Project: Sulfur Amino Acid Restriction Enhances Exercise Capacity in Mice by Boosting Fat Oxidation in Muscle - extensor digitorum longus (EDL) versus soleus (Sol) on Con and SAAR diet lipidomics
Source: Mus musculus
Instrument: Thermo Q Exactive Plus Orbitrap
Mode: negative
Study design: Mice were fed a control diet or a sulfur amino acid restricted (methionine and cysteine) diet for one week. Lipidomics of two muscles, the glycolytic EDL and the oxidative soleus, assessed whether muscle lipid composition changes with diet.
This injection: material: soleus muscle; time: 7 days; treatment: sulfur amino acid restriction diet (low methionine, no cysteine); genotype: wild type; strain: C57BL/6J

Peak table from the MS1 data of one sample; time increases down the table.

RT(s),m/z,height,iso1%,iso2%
444,205.160,1.5e5,-,-
444,335.024,1.4e5,-,-
444,373.201,1.4e5,-,-
446,430.317,4.5e5,29,-
446,201.802,3.0e5,-,-
446,485.349,3.0e5,-,-
446,245.095,2.9e5,-,-
446,234.126,2.5e5,-,-
446,386.328,1.8e5,-,-
446,494.030,1.3e5,-,-
447,251.129,7.3e5,-,-
447,407.281,2.9e5,-,-
447,313.079,2.5e5,-,-
447,293.162,2.2e5,-,-
447,413.196,1.7e5,-,-
447,433.236,1.7e5,-,-
447,297.048,1.6e5,-,-
447,241.124,1.5e5,-,-
448,253.145,9.8e5,14,-
448,441.322,7.2e5,27,-
448,498.343,3.6e5,-,-
448,527.359,3.3e5,35,-
448,509.348,2.2e5,-,-
448,415.166,1.6e5,-,-
448,370.296,1.5e5,-,-
448,350.242,1.4e5,-,-
448,529.375,1.3e5,-,-
450,329.176,1.1e6,22,-
450,409.296,8.2e5,28,-
450,459.231,5.6e5,-,-
450,343.156,3.6e5,-,-
450,283.171,3.0e5,-,-
450,391.286,2.7e5,-,-
450,337.166,2.6e5,-,-
450,456.342,1.6e5,-,-
450,273.207,1.5e5,-,-
451,232.111,6.2e5,-,-
451,273.150,5.3e5,-,-
451,341.212,4.8e5,-,-
451,451.270,2.2e5,-,-
451,205.123,2.0e5,-,-
451,464.183,1.9e5,-,-
451,223.171,1.9e5,-,-
451,403.225,1.9e5,-,-
451,221.843,1.5e5,-,-
451,611.417,1.3e5,-,-
453,232.098,3.3e5,-,-
453,761.393,2.7e5,49,-
453,217.123,1.4e5,-,-
454,231.139,1.1e6,17,-
454,433.141,9.3e5,28,-
454,215.165,7.9e5,-,-
454,277.217,7.7e5,20,-
454,483.333,7.1e5,33,-
454,474.344,5.1e5,27,-
454,480.333,2.7e5,-,-
454,255.176,2.2e5,-,-
454,224.137,1.5e5,-,-
454,546.329,1.4e5,-,-
455,239.165,8.3e5,17,-
455,265.181,6.3e5,-,-
455,475.262,6.2e5,26,-
455,281.212,6.1e5,-,-
455,446.276,2.9e5,-,-
455,419.257,2.5e5,-,-
455,347.223,2.4e5,-,-
455,429.322,2.3e5,-,-
455,313.174,2.3e5,-,-
455,301.217,2.0e5,-,-
455,203.108,1.9e5,-,-
455,530.334,1.7e5,-,-
455,222.077,1.7e5,-,-
455,503.318,1.7e5,-,-
455,583.385,1.6e5,-,-
455,299.123,1.4e5,-,-
455,459.290,1.4e5,-,-
455,348.190,1.3e5,-,-
457,229.181,7.2e5,-,-
457,439.307,6.6e5,27,-
457,297.127,5.7e5,-,-
457,467.338,5.0e5,35,-
457,423.312,4.4e5,-,-
457,453.322,4.2e5,-,-
457,287.166,4.0e5,-,-
457,221.191,3.6e5,-,-
457,395.280,3.6e5,-,-
457,303.161,3.4e5,-,-
457,289.181,2.9e5,-,-
457,357.208,2.5e5,-,-
457,337.185,2.3e5,-,-
457,465.182,2.1e5,-,-
457,322.211,2.1e5,-,-
457,367.168,2.0e5,-,-
457,352.322,1.8e5,-,-
457,219.176,1.6e5,-,-
457,447.289,1.5e5,-,-
457,321.220,1.5e5,-,-
457,400.279,1.5e5,-,-
457,460.291,1.5e5,-,-
457,502.303,1.4e5,-,-
457,543.391,1.3e5,-,-
458,277.145,1.0e6,15,-
458,351.254,4.7e5,-,-
458,497.349,4.4e5,-,-
458,396.312,4.1e5,-,-
458,412.343,3.5e5,-,-
458,433.215,2.2e5,-,-
458,398.218,2.1e5,-,-
458,479.338,1.8e5,-,-
458,337.135,1.7e5,-,-
458,433.273,1.4e5,-,-
458,389.247,1.3e5,-,-
459,397.296,9.9e5,29,-
459,301.145,8.0e5,-,-
459,433.046,2.7e5,-,-
459,363.218,2.3e5,-,-
459,245.155,1.8e5,-,-
461,429.334,1.1e6,26,-
461,315.161,1.0e6,22,-
461,315.254,1.0e6,20,-
461,287.223,9.2e5,21,-
461,393.229,6.3e5,22,-
461,407.188,4.6e5,-,-
461,285.186,2.7e5,-,-
461,431.049,2.5e5,-,-
462,496.065,4.0e5,-,-
462,231.175,3.8e5,-,-
462,397.200,3.0e5,-,-
462,526.316,2.8e5,-,-
462,435.148,2.3e5,-,-
462,600.331,2.2e5,-,-
462,407.265,2.2e5,-,-
462,537.379,1.8e5,-,-
462,451.151,1.7e5,-,-
462,241.217,1.6e5,-,-
462,474.307,1.4e5,-,-
462,418.230,1.4e5,-,-
462,518.333,1.3e5,-,-
464,220.147,1.0e6,-,-
464,291.197,4.9e5,-,-
464,498.061,3.6e5,-,-
464,357.301,2.7e5,-,-
464,299.202,2.4e5,-,-
464,429.205,2.2e5,-,-
464,567.391,1.8e5,-,-
464,219.139,1.3e5,-,-
465,499.365,4.0e5,-,-
465,465.322,2.6e5,-,-
465,319.219,2.1e5,-,-
465,239.067,2.0e5,-,-
465,587.265,1.8e5,-,-
466,371.281,6.3e5,35,-
466,500.358,5.5e5,-,-
466,595.312,2.8e5,-,-
466,350.233,2.8e5,-,-
466,492.201,2.8e5,-,-
466,553.375,2.2e5,-,-
466,645.382,2.0e5,-,-
466,544.349,1.9e5,-,-
466,470.357,1.9e5,-,-
466,467.179,1.5e5,-,-
466,391.249,1.4e5,-,-
468,365.270,9.9e5,28,-
468,649.351,7.8e5,43,-
468,611.433,6.7e5,48,19
468,355.204,5.0e5,-,-
468,478.016,4.8e5,-,-
468,481.354,4.2e5,-,-
468,371.140,3.8e5,-,-
468,649.411,3.6e5,-,-
468,541.375,3.2e5,-,-
468,322.239,2.5e5,-,-
468,437.327,2.3e5,-,-
468,631.402,2.3e5,-,-
468,477.188,2.1e5,-,-
468,493.354,1.7e5,-,-
468,632.403,1.6e5,-,-
468,413.195,1.6e5,-,-
468,432.296,1.5e5,-,-
468,588.376,1.4e5,-,-
468,454.326,1.3e5,-,-
468,523.327,1.3e5,-,-
469,337.206,1.2e6,19,-
469,627.370,1.1e6,46,15
469,285.244,7.9e5,23,-
469,513.380,2.8e5,-,-
469,633.415,2.7e5,-,-
469,409.169,2.5e5,-,-
469,567.297,2.4e5,-,-
469,435.275,1.7e5,-,-
469,485.385,1.6e5,-,-
469,242.176,1.4e5,-,-
471,385.296,1.2e6,23,-
471,736.516,7.3e5,45,-
471,303.197,7.0e5,23,-
471,469.354,6.5e5,-,-
471,379.285,5.8e5,21,-
471,422.327,5.0e5,-,-
471,371.317,4.7e5,-,-
471,506.049,4.4e5,-,-
471,511.364,3.8e5,37,-
471,379.215,3.2e5,-,-
471,659.396,3.0e5,58,-
471,569.406,2.4e5,-,-
471,398.159,2.3e5,-,-
471,378.338,1.9e5,-,-
471,681.378,1.8e5,-,-
471,514.338,1.8e5,-,-
471,361.239,1.8e5,-,-
471,501.363,1.7e5,-,-
471,489.278,1.6e5,-,-
471,581.406,1.5e5,-,-
471,532.349,1.4e5,-,-
472,427.210,5.7e5,23,-
472,508.045,3.8e5,-,-
472,555.390,3.0e5,-,-
472,564.353,2.7e5,-,-
472,438.359,2.6e5,-,-
472,430.353,2.4e5,-,-
472,557.319,2.4e5,-,-
472,527.396,2.0e5,-,-
472,443.339,2.0e5,-,-
472,372.218,1.7e5,-,-
472,452.347,1.6e5,-,-
472,530.350,1.5e5,-,-
472,404.150,1.4e5,-,-
472,344.223,1.4e5,-,-
473,552.331,1.3e6,36,-
473,309.244,8.2e5,22,-
473,381.232,8.1e5,20,-
473,303.233,4.7e5,-,-
473,329.161,3.7e5,-,-
473,513.309,3.1e5,-,-
473,421.205,2.7e5,-,-
473,325.202,2.2e5,-,-
473,506.349,1.9e5,-,-
473,357.171,1.8e5,-,-
473,595.422,1.4e5,-,-
473,557.337,1.3e5,-,-
475,399.312,8.9e5,27,-
475,425.258,5.1e5,28,-
475,469.283,4.1e5,-,-
475,543.317,2.5e5,-,-
475,507.369,1.6e5,-,-
475,269.355,1.4e5,-,-
476,349.238,8.0e5,23,-
476,553.281,2.8e5,-,-
476,267.233,1.8e5,-,-
476,443.244,1.7e5,-,-
476,551.395,1.6e5,-,-
476,409.200,1.5e5,-,-
478,555.322,1.1e6,32,-
478,329.212,6.6e5,25,-
478,531.273,2.7e5,-,-
478,457.354,2.1e5,-,-
478,403.262,2.0e5,-,-
478,558.293,1.8e5,-,-
478,449.290,1.7e5,-,-
478,634.444,1.7e5,-,-
478,238.985,1.4e5,-,-
478,387.254,1.4e5,-,-
478,301.239,1.3e5,-,-
479,291.160,9.1e5,18,-
479,293.212,8.3e5,-,-
479,383.317,3.1e5,-,-
479,393.264,2.9e5,-,-
479,417.211,2.8e5,-,-
479,581.297,2.6e5,-,-
479,495.369,2.6e5,-,-
479,373.045,2.6e5,-,-
479,236.988,2.1e5,-,-
479,274.135,1.6e5,-,-
479,607.423,1.4e5,-,-
480,703.407,5.7e5,47,-
480,483.369,5.5e5,32,-
480,660.350,3.4e5,-,-
480,584.272,3.0e5,-,-
480,476.338,2.9e5,39,-
480,431.293,1.7e5,-,-
480,285.186,1.6e5,-,-
480,333.156,1.5e5,-,-
480,763.427,1.3e5,-,-
482,398.327,8.1e5,23,-
482,414.359,6.9e5,-,-
482,451.343,5.7e5,-,-
482,354.338,3.6e5,-,-
482,708.350,3.1e5,-,-
482,552.309,2.6e5,-,-
482,540.330,1.9e5,56,-
482,375.254,1.6e5,-,-
483,341.213,1.2e6,26,-
483,343.170,7.6e5,36,-
483,385.260,5.5e5,22,-
483,540.352,5.0e5,37,-
483,359.223,1.8e5,-,-
483,437.255,1.7e5,-,-
483,749.412,1.6e5,-,-
483,650.368,1.4e5,-,-
485,281.132,7.7e5,23,32
485,379.248,7.6e5,24,-
485,399.216,4.5e5,22,-
485,509.385,2.8e5,-,-
485,255.139,2.5e5,-,-
485,992.535,1.7e5,55,-
486,279.197,3.9e5,18,65
486,465.358,2.2e5,-,-
486,271.220,2.1e5,-,-
486,519.295,1.6e5,-,-
486,357.149,1.6e5,-,-
486,297.080,1.6e5,-,-
486,565.411,1.3e5,-,-
487,381.301,1.1e6,22,-
487,327.161,5.5e5,29,-
487,476.278,5.3e5,39,-
487,525.380,5.0e5,33,-
487,689.428,4.0e5,43,-
487,504.310,3.4e5,40,-
487,359.187,3.4e5,-,-
487,461.342,2.7e5,-,-
487,779.562,2.3e5,-,-
487,583.422,2.0e5,-,-
487,488.323,1.8e5,-,-
487,554.303,1.8e5,-,-
487,685.370,1.5e5,-,-
489,500.279,9.5e5,32,-
489,603.367,8.8e5,43,-
489,497.319,7.0e5,34,32
489,983.712,3.6e5,51,-
489,447.326,3.0e5,-,-
489,327.291,2.7e5,-,-
489,694.394,2.1e5,-,-
489,520.982,2.0e5,-,-
490,353.216,2.7e5,-,-
490,606.282,2.3e5,-,-
490,507.348,1.8e5,-,-
490,468.089,1.6e5,-,-
490,976.540,1.4e5,-,-
490,599.453,1.3e5,-,-
491,377.270,3.5e5,-,-
491,739.384,3.4e5,46,35
491,766.404,2.5e5,-,-
491,369.208,1.3e5,-,-
491,734.425,1.3e5,-,-
493,508.261,1.2e6,33,-
493,539.395,2.8e5,39,-
493,594.342,2.6e5,40,-
493,726.421,2.1e5,-,-
493,294.216,1.7e5,-,-
494,424.343,8.6e5,35,-
494,566.368,5.2e5,36,-
494,440.374,4.8e5,25,-
494,748.392,4.2e5,37,-
494,519.348,2.9e5,-,-
494,363.254,2.9e5,-,-
494,393.301,2.6e5,-,-
494,380.354,2.6e5,-,-
494,471.370,2.1e5,-,-
494,358.239,1.9e5,-,-
494,537.358,1.9e5,-,-
496,489.278,9.4e5,35,-
496,236.988,8.2e5,-,-
496,552.273,7.8e5,35,-
496,638.369,6.6e5,33,-
496,721.373,6.1e5,42,23
496,238.985,5.4e5,-,-
496,439.343,5.4e5,32,-
496,502.375,2.0e5,-,-
496,731.402,1.7e5,-,-
496,682.505,1.6e5,-,-
496,231.139,1.6e5,-,-
496,611.454,1.4e5,-,-
496,569.443,1.4e5,-,-
496,425.218,1.4e5,-,-
497,339.158,1.0e6,22,-
497,604.362,6.5e5,33,-
497,355.228,4.1e5,-,-
497,670.394,2.6e5,33,-
497,528.273,2.4e5,-,-
497,443.317,2.1e5,-,-
497,356.289,1.9e5,-,-
497,413.195,1.8e5,-,-
497,488.302,1.7e5,-,-
498,591.295,3.1e5,-,-
498,375.218,2.6e5,-,-
498,209.155,2.3e5,-,-
498,656.379,1.9e5,-,-
498,479.375,1.6e5,-,-
498,399.348,1.4e5,-,-
500,211.170,9.1e5,15,-
500,526.294,4.6e5,31,-
500,979.697,2.3e5,-,-
500,826.524,2.2e5,-,-
500,624.353,2.1e5,-,-
500,491.374,1.5e5,-,-
501,395.317,1.1e6,31,-
501,407.317,7.5e5,28,-
501,355.286,7.3e5,-,-
501,752.488,5.9e5,45,-
501,540.331,5.6e5,34,-
501,331.228,4.9e5,22,-
